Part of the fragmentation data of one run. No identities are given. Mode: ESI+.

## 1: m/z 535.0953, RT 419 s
[
73.027 (41);
81.044 (28);
85.026 (125);
87.006 (29);
97.026 (38);
105.015 (39);
109.034 (52);
127.037 (120);
145.047 (102);
159.027 (115);
163.041 (29);
177.047 (42);
189.028 (27);
231.048 (29);
287.055 (999);
287.133 (63);
288.063 (168);
289.062 (36);
299.081 (28)
]

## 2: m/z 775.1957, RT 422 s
[
145.045 (59);
163.143 (47);
315.048 (123);
451.099 (999);
451.238 (84);
452.104 (376);
454.153 (51);
613.168 (269);
614.155 (117);
615.125 (47)
]

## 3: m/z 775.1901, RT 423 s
[
145.047 (65);
315.054 (116);
451.104 (999);
452.109 (188);
453.104 (90);
459.116 (51);
613.149 (273);
614.159 (68);
616.194 (40)
]

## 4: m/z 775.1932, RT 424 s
[
145.065 (50);
177.047 (48);
315.052 (85);
316.143 (62);
451.101 (999);
452.101 (245);
580.730 (55);
613.141 (260);
614.158 (123);
614.254 (69)
]

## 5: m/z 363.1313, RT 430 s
[
79.053 (55);
81.066 (103);
83.051 (46);
95.084 (142);
105.071 (70);
123.082 (177);
125.059 (153);
127.073 (51);
145.027 (249);
151.075 (180);
163.035 (129);
169.086 (118);
177.054 (999);
178.058 (131)
]

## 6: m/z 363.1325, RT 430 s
[
81.070 (116);
95.089 (81);
105.066 (82);
109.066 (55);
123.082 (151);
125.063 (52);
127.075 (54);
145.031 (281);
151.076 (262);
163.042 (58);
177.055 (999);
178.060 (127);
179.060 (59);
249.151 (43)
]

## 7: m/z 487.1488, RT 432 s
[
109.025 (52);
123.045 (140);
137.062 (192);
145.030 (61);
149.056 (124);
151.037 (54);
177.055 (999);
178.061 (108);
195.077 (63);
235.252 (66);
257.075 (63);
265.075 (74);
279.103 (64);
297.109 (186);
298.111 (56);
321.111 (51);
325.107 (235);
339.110 (58);
339.169 (52);
405.086 (56);
451.142 (57)
]

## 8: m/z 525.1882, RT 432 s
[
81.069 (136);
97.119 (56);
109.062 (120);
123.082 (160);
125.063 (155);
127.086 (75);
129.055 (86);
145.065 (58);
147.040 (175);
151.077 (619);
153.121 (55);
163.038 (81);
165.060 (56);
169.086 (474);
170.087 (64);
177.056 (999);
178.061 (84);
179.071 (86);
189.099 (57);
339.097 (77)
]

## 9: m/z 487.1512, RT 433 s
[
81.033 (51);
123.040 (88);
124.041 (40);
131.047 (44);
137.063 (187);
145.024 (77);
149.063 (93);
151.036 (87);
163.035 (44);
173.080 (56);
177.054 (999);
178.058 (138);
219.059 (45);
239.074 (38);
253.085 (51);
256.066 (46);
256.118 (75);
257.080 (58);
265.085 (150);
266.085 (45);
276.129 (38);
279.124 (51);
297.114 (190);
298.125 (60);
321.096 (92);
325.104 (254);
326.108 (75);
339.102 (54);
345.095 (41);
469.122 (38)
]

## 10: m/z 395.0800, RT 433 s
[
91.054 (99);
107.049 (200);
109.060 (33);
113.017 (43);
117.033 (59);
117.101 (39);
125.021 (58);
127.030 (94);
128.033 (47);
145.029 (313);
146.033 (53);
149.054 (42);
155.023 (69);
157.021 (44);
177.054 (999);
178.059 (171);
183.018 (70);
201.025 (59);
203.032 (54)
]

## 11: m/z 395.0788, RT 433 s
[
91.054 (23);
107.049 (59);
113.015 (39);
117.032 (35);
119.051 (24);
125.015 (101);
127.030 (53);
129.028 (33);
145.030 (142);
153.009 (21);
155.025 (30);
157.021 (39);
171.117 (22);
177.055 (999);
178.056 (75);
179.062 (22);
183.018 (67);
201.030 (59)
]

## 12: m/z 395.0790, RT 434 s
[
78.991 (22);
89.040 (22);
91.055 (59);
107.047 (134);
108.047 (20);
113.014 (22);
117.036 (21);
125.016 (59);
126.054 (21);
127.032 (49);
137.079 (28);
143.046 (20);
145.028 (288);
146.044 (22);
149.058 (21);
155.026 (55);
177.055 (999);
178.059 (123);
178.117 (25);
179.058 (23);
183.025 (80);
185.016 (25);
201.030 (62)
]

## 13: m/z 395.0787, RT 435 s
[
89.040 (20);
91.054 (53);
107.048 (139);
117.032 (48);
125.015 (73);
127.030 (81);
137.063 (21);
145.029 (348);
146.032 (26);
149.062 (22);
155.023 (49);
157.024 (25);
177.055 (999);
178.059 (86);
179.060 (23);
183.023 (24);
201.029 (46);
203.027 (38)
]

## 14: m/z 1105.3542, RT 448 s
[
177.054 (177);
179.070 (170);
195.066 (322);
196.069 (42);
197.080 (330);
198.083 (33);
323.114 (29);
323.162 (28);
339.103 (27);
339.149 (28);
341.124 (65);
342.129 (26);
359.134 (37);
373.129 (190);
374.135 (48);
374.188 (22);
391.140 (999);
392.139 (228);
393.145 (38);
517.172 (27);
535.202 (46);
536.167 (23);
553.185 (205);
554.193 (48);
731.267 (23);
890.299 (20)
]

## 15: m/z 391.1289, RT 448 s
[
81.067 (48);
109.064 (70);
133.064 (102);
145.029 (71);
151.078 (144);
153.077 (71);
161.051 (48);
177.056 (999);
178.058 (155);
178.105 (38);
179.072 (105);
195.065 (246);
197.085 (36)
]

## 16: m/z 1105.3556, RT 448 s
[
177.055 (137);
179.067 (95);
195.065 (449);
196.067 (47);
197.082 (308);
198.084 (24);
323.117 (40);
324.099 (29);
339.105 (68);
341.124 (90);
342.124 (23);
359.136 (26);
373.128 (168);
374.132 (70);
391.140 (999);
392.148 (192);
392.271 (21);
393.150 (27);
517.169 (33);
518.178 (25);
535.174 (47);
536.191 (25);
553.196 (266);
554.195 (80);
555.256 (21)
]

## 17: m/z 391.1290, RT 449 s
[
81.071 (31);
82.077 (35);
93.068 (27);
109.061 (35);
117.034 (43);
133.065 (95);
135.078 (50);
145.029 (60);
149.058 (29);
151.077 (89);
161.058 (55);
177.054 (999);
178.058 (144);
179.071 (222);
180.076 (34);
195.067 (245);
197.084 (78);
227.990 (29)
]

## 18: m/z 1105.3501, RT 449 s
[
177.055 (178);
179.070 (145);
195.066 (384);
196.073 (30);
197.081 (266);
323.114 (30);
339.108 (60);
341.127 (68);
342.133 (24);
359.139 (32);
373.126 (207);
374.128 (43);
391.139 (999);
392.142 (173);
392.271 (21);
393.147 (23);
517.175 (32);
535.181 (40);
536.238 (21);
553.192 (234);
554.201 (80)
]

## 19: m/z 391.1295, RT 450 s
[
81.066 (53);
99.026 (28);
109.065 (64);
133.065 (74);
135.091 (42);
145.029 (86);
151.076 (115);
161.060 (73);
177.055 (999);
177.151 (43);
178.058 (109);
179.071 (135);
195.067 (194);
196.073 (77);
197.076 (42);
313.162 (30)
]

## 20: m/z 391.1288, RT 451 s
[
81.070 (85);
99.004 (46);
109.064 (81);
145.030 (117);
151.071 (66);
161.057 (141);
177.055 (999);
178.056 (142);
179.069 (245);
195.065 (199);
197.088 (51)
]

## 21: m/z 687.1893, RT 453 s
[
163.041 (999);
164.042 (178);
165.052 (54);
181.053 (51);
307.072 (56);
325.088 (123);
327.089 (38)
]

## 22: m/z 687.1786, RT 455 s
[
105.069 (31);
128.122 (32);
163.040 (999);
164.044 (121);
181.048 (38);
325.093 (183);
326.098 (50);
327.092 (37);
363.101 (36);
488.165 (31)
]

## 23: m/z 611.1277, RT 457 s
[
91.052 (56);
147.043 (637);
148.049 (117);
163.040 (999);
164.046 (95);
181.050 (98);
255.212 (47);
287.052 (177);
288.056 (88);
291.093 (63);
303.059 (132);
307.081 (66);
325.100 (148);
555.017 (48)
]

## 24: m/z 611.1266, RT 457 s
[
119.050 (56);
147.046 (830);
148.050 (77);
163.040 (999);
164.040 (99);
165.057 (54);
287.053 (223);
287.159 (38);
291.085 (55);
292.088 (74);
303.046 (150);
304.050 (47);
307.082 (48);
309.090 (102);
325.093 (48)
]

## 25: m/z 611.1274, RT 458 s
[
147.044 (999);
148.047 (123);
163.038 (506);
164.045 (83);
165.053 (36);
177.095 (44);
287.051 (182);
288.056 (49);
291.085 (143);
303.055 (223);
304.047 (51);
307.077 (53);
309.096 (121);
325.078 (62)
]

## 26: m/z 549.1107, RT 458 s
[
163.039 (136);
207.092 (70);
285.145 (67);
301.071 (999);
302.080 (171);
303.066 (81);
504.996 (66);
549.118 (54)
]

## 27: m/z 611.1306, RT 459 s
[
147.044 (999);
148.044 (135);
163.039 (418);
164.052 (34);
165.054 (68);
287.053 (150);
291.089 (95);
303.047 (249);
304.048 (61);
304.102 (43);
307.081 (99);
309.101 (85);
310.150 (50)
]

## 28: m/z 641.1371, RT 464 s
[
145.028 (50);
149.058 (29);
163.039 (49);
177.055 (999);
178.056 (112);
203.826 (22);
303.048 (130);
321.086 (96);
322.103 (41);
339.118 (99);
340.099 (27);
487.118 (23)
]

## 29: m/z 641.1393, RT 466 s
[
145.029 (57);
177.054 (999);
178.058 (81);
303.052 (141);
321.097 (104);
322.101 (30);
339.111 (140);
340.112 (26)
]

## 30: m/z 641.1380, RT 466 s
[
145.025 (41);
177.054 (999);
178.057 (79);
303.052 (122);
304.046 (22);
321.099 (49);
339.108 (117)
]

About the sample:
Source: Eremophila ionantha
Instrument: micrOTOF-Q II
Preparation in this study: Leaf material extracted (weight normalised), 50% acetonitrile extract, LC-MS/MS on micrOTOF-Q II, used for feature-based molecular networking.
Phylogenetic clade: h3
Setting: eremean
Material: leaf extract
Dataset: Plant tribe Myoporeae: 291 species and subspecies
